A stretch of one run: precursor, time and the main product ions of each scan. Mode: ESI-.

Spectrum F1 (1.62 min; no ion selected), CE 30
217.0132 : 53%
199.0333 : 37%
174.0992 : 84%
173.0882 : 16%
156.9861 : 26%
156.0728 : 100%
118.9224 : 25%
111.0774 : 59%
103.0595 : 26%
99.0108 : 16%
96.9669 : 74%
78.9595 : 89%
75.0158 : 37%
59.0143 : 47%

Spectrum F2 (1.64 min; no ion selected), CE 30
216.9985 : 34%
195.0364 : 25%
174.0978 : 93%
156.9832 : 34%
156.0749 : 82%
118.9168 : 42%
111.0813 : 46%
99.0030 : 25%
96.9721 : 100%
80.9742 : 25%
78.9568 : 84%
75.0150 : 34%
62.9630 : 25%
59.0139 : 84%

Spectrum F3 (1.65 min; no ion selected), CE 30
202.9867 : 18%
199.0336 : 24%
174.1021 : 35%
164.0780 : 18%
156.0744 : 29%
138.9907 : 18%
118.9389 : 18%
111.0788 : 18%
102.9203 : 24%
96.9715 : 100%
78.9564 : 94%
75.0127 : 35%
60.0191 : 18%
59.0118 : 63%

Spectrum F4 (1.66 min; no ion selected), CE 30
337.0780 : 23%
216.9992 : 31%
199.0387 : 23%
174.0970 : 54%
156.0698 : 69%
129.9622 : 15%
118.9146 : 38%
112.9873 : 23%
111.0862 : 46%
109.0414 : 15%
99.0141 : 23%
96.9715 : 100%
78.9625 : 77%
59.0172 : 54%

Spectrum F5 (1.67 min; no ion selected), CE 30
337.0632 : 40%
202.9883 : 40%
199.0365 : 30%
174.9919 : 30%
172.9969 : 30%
156.9859 : 50%
156.0836 : 30%
118.9177 : 30%
112.9874 : 30%
111.0843 : 40%
96.9683 : 100%
80.9682 : 20%
78.9552 : 40%
59.0170 : 90%

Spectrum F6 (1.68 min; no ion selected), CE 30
337.0835 : 80%
216.9941 : 33%
174.1003 : 27%
173.0219 : 20%
156.0732 : 20%
141.0162 : 20%
118.9283 : 13%
102.9202 : 13%
99.0105 : 33%
98.9802 : 13%
96.9683 : 80%
89.0267 : 13%
78.9602 : 40%
59.0154 : 100%

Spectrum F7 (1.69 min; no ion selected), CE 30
337.0850 : 50%
217.0126 : 33%
186.9453 : 17%
174.0141 : 17%
173.0073 : 17%
158.7294 : 17%
156.9870 : 33%
156.0694 : 17%
119.0358 : 17%
118.9194 : 25%
96.9707 : 58%
94.9324 : 17%
78.9593 : 92%
59.0150 : 100%

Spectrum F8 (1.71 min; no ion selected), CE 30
217.0085 : 42%
202.9876 : 33%
190.0397 : 25%
166.0210 : 17%
157.0134 : 17%
156.9816 : 25%
118.9223 : 33%
112.9794 : 17%
112.0308 : 17%
101.0253 : 25%
96.9612 : 67%
82.4467 : 17%
78.9566 : 83%
59.0137 : 100%

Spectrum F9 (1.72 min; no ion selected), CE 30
337.0720 : 44%
174.9514 : 22%
174.0912 : 33%
173.0157 : 34%
166.0168 : 22%
141.0192 : 44%
130.9687 : 22%
112.9893 : 22%
102.9619 : 33%
102.9269 : 22%
96.9676 : 33%
96.1037 : 22%
78.9576 : 56%
59.0142 : 100%

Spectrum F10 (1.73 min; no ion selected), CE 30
337.0770 : 23%
217.0096 : 38%
203.0026 : 23%
173.0157 : 31%
156.9913 : 31%
127.0051 : 15%
119.0371 : 23%
114.9690 : 15%
112.9826 : 15%
104.9526 : 15%
96.9740 : 23%
96.1409 : 15%
78.9601 : 61%
59.0129 : 100%

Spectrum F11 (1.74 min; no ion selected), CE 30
217.0000 : 31%
202.9888 : 19%
190.0375 : 19%
174.9938 : 12%
173.0202 : 12%
156.9853 : 34%
132.9497 : 12%
129.9874 : 12%
128.0328 : 19%
118.9145 : 12%
112.9826 : 19%
111.0967 : 12%
78.9601 : 69%
59.0120 : 100%

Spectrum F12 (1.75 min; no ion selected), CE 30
277.0116 : 18%
217.0074 : 55%
202.9830 : 27%
174.9768 : 18%
156.9859 : 27%
151.0220 : 18%
128.0360 : 18%
124.0046 : 18%
120.7955 : 9%
118.9229 : 34%
112.9945 : 27%
94.9067 : 27%
78.9613 : 64%
59.0165 : 100%

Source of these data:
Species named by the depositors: Drosophila melanogaster
Instrument: Waters Xevo QTofMS
Project: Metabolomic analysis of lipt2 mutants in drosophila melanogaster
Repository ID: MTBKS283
